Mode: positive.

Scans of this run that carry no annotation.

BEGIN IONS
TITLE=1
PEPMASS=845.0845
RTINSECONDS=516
177.1608 7
184.0722 9
187.1373 5
234.2038 5
309.2824 10
349.1841 5
759.5270 5
775.4512 5
837.9038 5
840.6117 7
841.5568 13
841.6281 8
841.6755 6
842.5580 11
842.9946 5
843.1122 7
843.5609 23
845.0871 100
END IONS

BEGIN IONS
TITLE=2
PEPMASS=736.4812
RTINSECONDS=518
245.2287 11
279.2354 19
309.2878 16
311.7062 12
312.3016 12
346.2142 11
567.3921 12
620.4108 12
721.4417 12
725.0588 12
732.9661 19
733.4644 24
733.4937 23
733.5358 27
733.9860 24
734.4916 19
734.5626 24
736.4836 100
END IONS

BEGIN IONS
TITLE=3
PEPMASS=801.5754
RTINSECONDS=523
87.0554 5
117.0902 5
184.0769 9
211.1020 5
219.0969 4
227.2029 7
247.1441 4
283.2734 4
309.2778 8
311.3002 5
769.0511 5
797.5066 4
798.5365 6
798.6252 5
799.0439 4
799.5499 12
800.0469 5
801.5755 100
END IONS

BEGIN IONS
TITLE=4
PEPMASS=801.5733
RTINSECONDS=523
184.0734 4
199.1637 1
227.2017 2
283.2664 3
635.4608 2
714.4965 1
716.4586 2
759.5436 1
797.5335 3
797.6051 3
798.4930 2
798.6180 3
799.4987 4
799.5428 4
799.6015 2
799.8647 2
800.0208 2
801.5702 100
END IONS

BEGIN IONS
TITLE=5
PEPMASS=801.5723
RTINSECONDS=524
133.0884 2
184.0765 4
227.2000 2
307.2593 1
309.2794 3
554.8629 1
748.4816 1
753.4214 1
797.5170 2
797.5693 3
798.0887 1
798.5364 2
798.5984 1
799.5247 3
799.5946 2
800.0009 1
800.0420 1
801.5722 100
END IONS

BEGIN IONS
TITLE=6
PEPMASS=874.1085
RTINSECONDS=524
283.2647 8
305.1556 8
309.2896 13
311.2967 8
487.2922 7
746.0504 8
784.4559 8
791.5127 9
870.0695 12
870.5785 37
870.6475 8
870.7004 9
871.0710 18
871.1198 9
871.5865 17
872.5582 15
872.6023 19
874.1054 100
END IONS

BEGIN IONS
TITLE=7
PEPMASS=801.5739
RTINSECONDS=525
87.0444 3
157.1214 2
184.0756 3
227.1375 3
309.2758 7
310.2841 2
337.1964 3
455.3103 2
653.4448 3
721.5021 3
797.4952 5
798.0654 3
798.5419 7
799.0074 3
799.5321 9
799.6105 3
800.0401 4
801.5702 100
END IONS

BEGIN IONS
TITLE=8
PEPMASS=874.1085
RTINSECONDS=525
309.2805 7
310.2839 7
651.0852 8
779.5388 7
791.0189 9
791.5317 8
865.5613 8
870.0506 12
870.0954 9
870.5621 27
870.6360 8
871.0393 11
871.1091 10
871.5649 26
871.6492 18
872.0610 7
872.5793 14
874.1069 100
END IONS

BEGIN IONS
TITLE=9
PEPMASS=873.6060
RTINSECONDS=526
175.1550 5
309.2838 7
311.3062 7
323.2568 5
443.2703 5
791.0132 6
865.0812 5
869.5785 23
870.0667 36
870.1424 7
870.5690 18
870.7050 8
871.0501 10
871.1072 8
871.5535 7
871.6065 12
872.0600 6
873.6019 100
END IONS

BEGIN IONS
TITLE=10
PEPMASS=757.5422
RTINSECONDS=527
89.0609 2
184.0728 2
283.2594 2
293.2164 2
307.2647 4
308.2680 2
309.2756 5
557.3677 3
748.0112 2
753.4830 3
753.5947 2
753.9864 3
754.4804 3
754.5385 2
754.5991 2
755.4914 2
755.5623 3
757.5455 100
END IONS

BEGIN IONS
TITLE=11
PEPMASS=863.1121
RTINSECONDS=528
81.0278 25
115.0739 34
117.0906 75
175.1341 56
185.1175 24
186.1253 100
215.1443 74
233.1731 35
244.1677 69
273.1901 33
302.2035 22
309.2766 44
311.2949 24
331.2260 22
780.5158 22
782.0051 28
860.6036 25
861.5807 35
END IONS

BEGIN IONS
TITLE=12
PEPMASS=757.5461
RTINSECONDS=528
97.0652 5
136.1227 4
145.0248 4
186.1289 5
307.2614 6
308.2680 6
309.2823 9
310.2712 5
311.3023 5
501.2861 9
582.4561 4
587.4072 5
753.5950 6
754.4951 10
754.6030 7
755.5143 8
755.7615 5
757.5480 100
END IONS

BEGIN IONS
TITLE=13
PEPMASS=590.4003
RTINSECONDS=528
105.0687 11
109.0693 12
138.9010 11
247.8304 14
279.1528 15
305.8666 15
308.1971 15
310.3132 13
362.7737 17
467.3262 13
546.9472 17
559.0375 18
561.6523 16
587.2764 25
587.4365 17
587.5547 71
588.5622 30
590.4008 100
END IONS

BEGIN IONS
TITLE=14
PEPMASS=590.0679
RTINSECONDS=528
106.1144 7
186.1245 20
302.7143 9
307.1871 13
313.2175 8
325.2210 8
357.2552 9
411.3556 14
569.0165 7
587.1639 9
587.4183 13
587.4683 11
587.5448 80
587.9072 15
588.2948 8
588.4260 9
588.5580 53
590.0659 100
END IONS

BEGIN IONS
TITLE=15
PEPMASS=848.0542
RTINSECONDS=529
108.0873 11
115.0757 10
117.0917 13
204.1564 18
233.1763 11
309.2776 42
311.3053 12
323.2568 11
781.4946 11
844.0884 13
844.5417 13
844.5916 10
844.9853 10
845.0589 18
845.5792 27
846.0374 15
846.5508 64
848.0609 100
END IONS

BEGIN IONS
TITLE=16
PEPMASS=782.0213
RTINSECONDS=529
133.0865 12
185.1370 12
217.0436 12
308.2736 13
309.2777 25
311.2932 22
453.3130 10
541.3615 13
552.9603 10
685.4281 11
723.4736 13
726.4830 10
778.4898 16
779.0098 13
779.5072 29
779.9915 21
780.5077 57
782.0198 100
END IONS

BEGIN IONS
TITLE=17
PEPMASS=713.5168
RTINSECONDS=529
81.0295 8
173.0965 6
268.9352 6
295.0730 6
309.2813 6
311.2847 6
353.2511 6
418.2274 7
630.4293 6
637.8598 6
642.6905 6
710.4710 7
710.9688 9
711.4471 13
711.5074 8
711.5555 6
711.9922 7
713.5161 100
END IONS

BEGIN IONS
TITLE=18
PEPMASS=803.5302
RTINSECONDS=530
119.0774 13
265.1695 16
283.2823 14
307.2639 27
309.2767 34
310.2856 42
321.2428 17
447.2889 26
477.2567 15
715.4733 17
799.5245 18
799.5814 14
800.0361 18
800.5558 26
801.0591 14
801.5651 39
802.0051 26
803.5291 100
END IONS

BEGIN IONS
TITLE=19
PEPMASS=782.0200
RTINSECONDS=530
108.0870 9
161.1459 9
175.1351 10
228.1298 15
307.2628 16
309.2739 10
310.2770 9
324.2631 11
561.3339 10
619.4494 9
699.4742 12
778.0804 12
778.5034 14
778.5736 13
779.5099 40
779.9955 24
780.1387 10
782.0203 100
END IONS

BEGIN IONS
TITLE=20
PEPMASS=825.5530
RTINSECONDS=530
171.1276 5
184.0787 9
207.1301 8
309.2819 15
310.2825 8
323.2651 7
335.2241 6
670.3524 6
737.4893 5
760.0182 5
805.5385 7
821.5377 9
821.6064 5
822.2083 6
822.5392 12
823.0723 5
823.5675 11
825.5485 100
END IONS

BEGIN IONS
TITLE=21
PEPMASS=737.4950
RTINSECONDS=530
105.0752 13
147.0638 26
281.0577 27
282.2795 12
283.2668 37
299.0546 23
307.2627 27
309.2816 53
311.2878 13
341.0155 15
359.0277 14
408.2108 12
551.2885 13
670.9510 13
734.4800 18
735.4834 84
735.9739 26
737.4931 100
END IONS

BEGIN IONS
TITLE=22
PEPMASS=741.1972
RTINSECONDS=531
262.2514 71
263.2549 15
267.0033 17
281.0516 27
283.2605 19
299.0622 34
307.2610 22
341.0255 16
503.1187 20
544.5111 22
562.5300 15
724.5658 30
725.5701 21
737.4939 100
737.9937 98
738.4867 66
738.9504 20
739.5032 18
END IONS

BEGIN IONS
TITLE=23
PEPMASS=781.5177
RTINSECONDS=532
81.0669 4
89.0578 5
307.2644 17
309.2780 16
311.2985 6
348.9780 4
447.2880 4
625.4354 4
713.9565 4
715.4388 6
777.5804 4
778.0124 7
778.5013 7
778.6004 4
779.5181 11
779.5757 8
779.9942 5
781.5172 100
END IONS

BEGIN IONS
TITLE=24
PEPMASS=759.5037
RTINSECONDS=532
173.0772 7
213.1058 7
307.2643 14
309.2792 15
401.2295 7
469.1115 7
696.9843 7
713.4831 8
756.0081 9
756.4524 8
756.5338 12
757.0338 16
757.4158 10
757.4846 19
757.5204 17
757.5642 21
757.9949 24
759.5063 100
END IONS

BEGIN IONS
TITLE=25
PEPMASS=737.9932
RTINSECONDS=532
123.1150 15
147.0746 15
197.0770 18
245.2220 14
262.2540 39
283.2616 24
299.0710 18
309.2725 32
309.2933 24
485.3251 16
544.5583 16
679.7593 19
717.9677 19
734.9857 26
735.5093 38
735.9848 17
736.4849 42
737.9930 100
END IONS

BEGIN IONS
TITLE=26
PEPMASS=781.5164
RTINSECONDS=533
115.0745 4
307.2661 21
308.2673 5
309.2792 18
310.2708 4
311.2945 5
325.2757 4
441.3590 5
457.2515 4
519.3936 4
573.1503 5
777.5934 5
777.9825 4
778.4919 4
779.0338 13
779.5223 13
779.5988 6
781.5184 100
END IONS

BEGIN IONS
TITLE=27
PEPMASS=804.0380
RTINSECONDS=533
117.0884 7
184.0731 11
250.0901 6
307.2720 7
309.2771 32
409.7687 7
627.3439 7
737.4783 10
737.9949 8
800.5377 9
800.8378 6
801.0408 14
801.4604 13
801.5435 16
801.5827 12
801.9950 12
802.5162 37
804.0360 100
END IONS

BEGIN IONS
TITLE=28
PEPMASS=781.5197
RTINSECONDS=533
175.1366 5
253.8469 4
307.2572 5
309.2810 18
323.2571 5
371.1653 5
693.4707 4
777.5046 5
777.5794 4
778.0009 4
778.5122 8
778.5657 9
779.0325 7
779.4425 5
779.5020 6
779.5654 10
780.0074 8
781.5195 100
END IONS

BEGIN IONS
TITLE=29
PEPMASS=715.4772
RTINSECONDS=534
101.0770 7
139.1067 9
171.1063 7
181.1557 7
283.2705 13
307.2695 15
309.2735 19
309.3033 9
310.2783 12
311.2935 17
323.1521 8
411.3807 10
712.0724 8
713.0071 9
713.4635 18
713.5054 28
713.9700 9
715.4760 100
END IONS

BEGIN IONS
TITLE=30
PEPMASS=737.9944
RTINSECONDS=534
133.0606 7
224.1659 10
307.2599 8
309.2858 14
311.2978 8
333.0220 7
437.3303 6
560.1897 7
591.9078 7
592.3577 8
680.9495 9
707.7051 7
708.4579 8
735.4763 7
735.5236 15
735.9982 11
736.4759 23
737.9943 100
END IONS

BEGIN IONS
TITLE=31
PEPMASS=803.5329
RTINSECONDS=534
139.1068 7
184.0729 10
185.9946 5
200.0291 5
224.1188 5
279.1743 6
307.2589 5
309.2791 12
715.4747 16
716.4646 7
799.5483 12
800.0043 6
800.5135 7
800.5682 8
801.0327 9
801.5469 16
801.6061 13
803.5378 100
END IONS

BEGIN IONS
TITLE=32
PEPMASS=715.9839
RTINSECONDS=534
89.0588 10
121.0915 11
133.0838 12
243.1716 9
283.2616 16
307.2603 21
309.2799 49
310.2863 17
634.1696 8
656.4756 8
695.4956 15
695.9841 9
713.0059 16
713.4667 51
713.9581 18
714.2995 10
714.4714 55
715.9807 100
END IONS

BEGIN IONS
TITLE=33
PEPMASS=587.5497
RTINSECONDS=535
107.0859 4
119.9543 4
135.1112 4
181.0797 4
190.9076 6
206.9684 4
269.9397 4
291.1672 4
301.1457 4
411.3606 5
467.3131 4
475.9940 8
546.8146 6
558.0137 29
585.3248 5
585.4014 10
586.0364 18
587.5536 100
END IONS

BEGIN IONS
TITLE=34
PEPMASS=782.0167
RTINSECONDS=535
101.0931 8
127.1250 6
175.1318 9
255.1559 5
309.2792 32
447.2743 6
566.4247 6
602.3620 6
693.9510 5
699.5007 7
778.5288 12
778.9965 5
779.4525 8
779.5003 14
779.5812 6
780.0162 6
780.5098 52
782.0219 100
END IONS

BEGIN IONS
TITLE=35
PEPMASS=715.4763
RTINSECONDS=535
106.9678 6
155.1461 6
199.1511 6
263.2366 14
269.2027 7
277.2248 6
283.2595 10
307.2675 19
309.2745 22
310.2820 11
310.3719 6
427.8632 6
711.8617 6
712.4979 15
712.5780 6
713.4714 32
713.5396 14
715.4791 100
END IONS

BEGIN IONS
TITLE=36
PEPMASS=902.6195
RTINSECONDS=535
180.1010 7
369.7524 7
534.3720 7
680.4602 9
736.9854 8
737.4879 8
737.9994 10
787.5976 7
820.5776 7
821.5309 7
822.5441 9
849.9573 7
898.5952 10
899.5878 20
900.0533 8
900.6203 9
900.6724 7
902.6221 100
END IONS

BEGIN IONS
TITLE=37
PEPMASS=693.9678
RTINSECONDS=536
141.1303 15
185.1564 11
190.9042 18
217.1032 10
265.1527 12
283.2645 27
307.2653 20
309.2756 16
483.3660 10
524.2986 11
605.9918 10
673.9763 18
677.5352 10
690.5161 13
691.4792 41
691.9575 19
692.4673 27
693.9673 100
END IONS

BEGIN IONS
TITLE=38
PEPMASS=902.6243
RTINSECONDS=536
133.0851 7
229.1071 7
322.1909 7
389.2615 7
481.3522 7
499.3154 7
503.2856 7
734.4775 7
737.4905 12
751.5138 7
824.5415 7
852.5828 8
899.5836 22
899.6483 13
899.6963 8
900.1463 7
900.6108 9
902.6252 100
END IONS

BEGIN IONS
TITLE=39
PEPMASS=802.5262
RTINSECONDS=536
101.0691 14
309.2795 21
311.2971 27
391.2605 17
715.4461 24
715.4821 23
715.9861 21
716.5312 19
716.9973 20
792.0428 14
798.6219 19
799.4531 15
799.5689 28
799.6255 32
800.0249 18
800.5327 48
800.5978 15
802.5280 100
END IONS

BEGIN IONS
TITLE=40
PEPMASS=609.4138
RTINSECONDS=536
117.0905 11
147.1237 11
180.0679 6
218.1081 7
244.1699 8
273.1979 11
299.2383 6
314.2002 6
329.1895 8
374.1477 6
487.3350 7
517.3342 7
554.3848 8
566.8558 9
607.2798 9
607.3901 22
607.5903 7
609.4119 100
END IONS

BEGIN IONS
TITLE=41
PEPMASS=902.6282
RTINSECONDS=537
211.1029 8
215.1290 18
309.2785 19
346.2119 7
480.3884 7
483.6791 7
615.2273 7
706.8132 9
759.5104 10
836.8048 8
887.0261 8
899.5845 19
899.6626 12
899.7153 8
900.1694 8
900.5989 16
900.6344 14
902.6273 100
END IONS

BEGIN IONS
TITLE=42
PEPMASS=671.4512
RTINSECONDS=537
140.9659 12
194.0703 12
281.3066 11
283.2677 16
307.2668 26
308.2810 11
309.2822 23
311.2862 11
511.2873 12
610.3653 11
651.4495 15
667.9562 11
668.4410 17
669.3273 11
669.4437 23
669.4753 31
669.9180 12
671.4464 100
END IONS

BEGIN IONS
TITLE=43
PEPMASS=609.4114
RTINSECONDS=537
99.0796 12
117.0888 9
223.0934 8
243.1429 7
303.0978 7
311.1498 18
323.2496 7
353.2737 7
438.1075 7
482.8425 8
496.8434 11
502.9798 7
520.3320 7
576.3696 7
605.6885 9
606.4407 9
607.3984 17
609.4130 100
END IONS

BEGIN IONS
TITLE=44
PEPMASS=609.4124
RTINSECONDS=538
80.9432 5
101.0972 7
133.1063 6
175.0737 5
243.1428 6
264.2390 5
296.1204 5
296.9744 5
387.7670 6
438.7879 8
555.3392 6
558.5070 5
593.9562 6
606.4060 7
607.3147 7
607.3960 9
607.4496 6
609.4107 100
END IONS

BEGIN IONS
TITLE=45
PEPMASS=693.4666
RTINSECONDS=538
81.0675 9
89.0650 11
123.0422 10
125.0982 11
135.1168 9
147.0809 10
264.2528 9
265.2508 15
301.1978 9
310.2838 14
326.3204 9
435.2711 9
544.8716 9
612.4083 9
690.7775 9
691.4235 12
691.5001 11
693.4648 100
END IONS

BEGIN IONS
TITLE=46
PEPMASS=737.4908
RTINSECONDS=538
133.1067 5
173.0787 7
207.1330 5
209.1185 5
307.2872 5
308.2676 5
309.2795 15
310.2781 9
323.2680 8
411.3741 8
647.6717 6
658.4342 5
734.0462 5
735.4671 6
735.5339 8
735.9183 5
735.9757 6
737.4882 100
END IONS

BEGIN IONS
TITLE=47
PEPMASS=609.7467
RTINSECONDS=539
89.0592 6
117.0854 10
175.1306 9
186.1254 7
213.9911 8
265.2555 6
273.7028 7
321.2086 5
351.2250 5
352.2861 6
391.1860 5
401.2455 6
583.4018 7
586.6516 7
589.5512 7
607.3892 17
607.5276 6
609.7432 100
END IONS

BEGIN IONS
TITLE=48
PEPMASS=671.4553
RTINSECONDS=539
121.0923 8
151.1156 9
171.1060 11
181.0835 10
190.1302 8
239.2377 13
252.2256 10
286.7133 9
297.2462 9
309.2816 38
353.1639 8
368.9552 8
392.3152 10
454.7252 8
529.0249 11
591.3949 10
669.5565 8
671.4544 100
END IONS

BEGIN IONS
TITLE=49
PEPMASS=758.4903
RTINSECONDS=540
113.0722 13
177.0816 11
309.2789 41
330.2362 14
505.3338 13
525.2311 17
540.8762 13
555.2898 12
574.8536 13
591.4164 19
711.4486 12
755.4847 26
755.5599 26
755.6193 12
756.4875 28
756.5385 32
756.6085 13
758.4994 100
END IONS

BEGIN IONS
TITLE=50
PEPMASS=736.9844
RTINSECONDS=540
177.1135 13
238.9328 8
309.2863 15
331.1687 10
392.3508 9
525.2838 8
588.8582 8
609.3999 8
697.6265 9
729.8207 8
733.1829 9
733.4835 19
733.5549 9
733.9985 11
734.4643 11
734.5614 15
735.3541 9
736.9891 100
END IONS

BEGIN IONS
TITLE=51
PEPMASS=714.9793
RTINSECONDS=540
167.1060 16
211.0986 16
259.1212 18
265.1575 16
269.2416 16
298.9651 17
309.2752 39
358.8988 18
449.2324 18
628.3598 21
688.4406 17
695.4581 17
711.4315 17
711.4879 19
711.5454 27
712.0066 26
712.4847 39
714.9715 100
END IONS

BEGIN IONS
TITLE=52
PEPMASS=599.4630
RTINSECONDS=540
108.0792 8
117.0891 10
185.1193 9
197.0083 6
215.0993 6
233.1864 7
273.2388 6
280.9762 6
317.1753 11
318.1703 8
351.2223 7
411.2653 7
411.3632 100
412.3671 29
413.3639 6
525.8481 6
595.0081 6
597.3970 6
END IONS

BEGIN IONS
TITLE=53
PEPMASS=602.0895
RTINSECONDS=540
81.0299 5
117.0933 6
186.1247 7
244.1624 9
247.8305 9
267.1816 5
273.1841 6
302.2137 5
313.2039 7
317.1735 16
345.2031 5
383.2641 5
411.3638 100
412.3669 47
517.3381 6
599.3058 6
599.4827 5
600.0689 10
END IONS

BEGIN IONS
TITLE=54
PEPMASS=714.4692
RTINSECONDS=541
83.0497 7
108.1019 9
109.1020 8
134.0856 7
171.0957 8
309.2843 17
310.2960 9
311.3086 14
323.2564 14
500.7779 7
692.0925 8
711.4133 7
711.4724 11
711.5417 8
711.8006 7
712.4659 13
712.5758 8
714.4699 100
END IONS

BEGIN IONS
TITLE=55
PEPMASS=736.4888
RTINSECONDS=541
129.0571 9
284.0426 11
309.2768 18
310.2838 10
323.2532 14
395.2879 9
397.1315 15
399.9393 14
421.3215 11
424.1505 10
441.2838 12
593.8609 9
722.6924 12
733.4620 10
733.5501 9
734.0157 14
734.5081 13
736.4874 100
END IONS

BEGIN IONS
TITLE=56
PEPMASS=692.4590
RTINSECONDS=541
89.0633 16
121.1069 21
151.1418 16
190.9045 19
235.1378 17
259.1036 16
310.3085 19
323.1521 15
482.7909 15
645.2747 14
688.9773 20
689.4496 14
689.5034 18
689.9830 14
690.4507 17
690.5329 19
690.9507 26
692.4546 100
END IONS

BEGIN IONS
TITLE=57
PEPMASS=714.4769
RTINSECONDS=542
83.0843 8
99.0434 10
99.0803 13
143.1089 10
202.1601 11
283.2654 10
300.0851 11
307.2553 12
309.2807 10
375.2563 8
433.2949 8
478.3400 8
644.2707 8
710.8243 10
711.4396 14
711.4858 10
711.9906 15
714.4678 100
END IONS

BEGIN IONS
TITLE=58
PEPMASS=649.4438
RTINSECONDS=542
264.2624 23
283.2607 13
291.2007 8
309.2780 8
353.2427 11
365.3500 10
367.2225 10
395.1497 10
457.1947 9
489.5134 9
506.4056 9
563.4185 12
587.3755 9
595.3266 12
646.7517 8
647.4434 13
647.5690 11
649.4366 100
END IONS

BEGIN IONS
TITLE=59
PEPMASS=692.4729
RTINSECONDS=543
131.0446 42
137.0995 39
176.7955 50
190.9032 41
195.1228 50
199.0849 44
233.1157 45
261.2270 42
264.2421 62
281.0582 42
309.2767 100
373.2650 41
546.3430 41
563.3727 62
587.3871 48
678.6674 44
690.4723 51
690.5081 58
END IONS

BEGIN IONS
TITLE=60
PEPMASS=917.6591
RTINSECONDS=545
188.1054 15
247.9306 16
308.2590 16
339.2547 23
453.9398 18
662.6914 16
671.5016 13
677.9493 17
741.4877 14
769.9889 14
790.0005 13
840.0298 13
892.6000 13
903.0653 15
913.5851 24
914.6284 16
916.0707 23
917.6583 100
END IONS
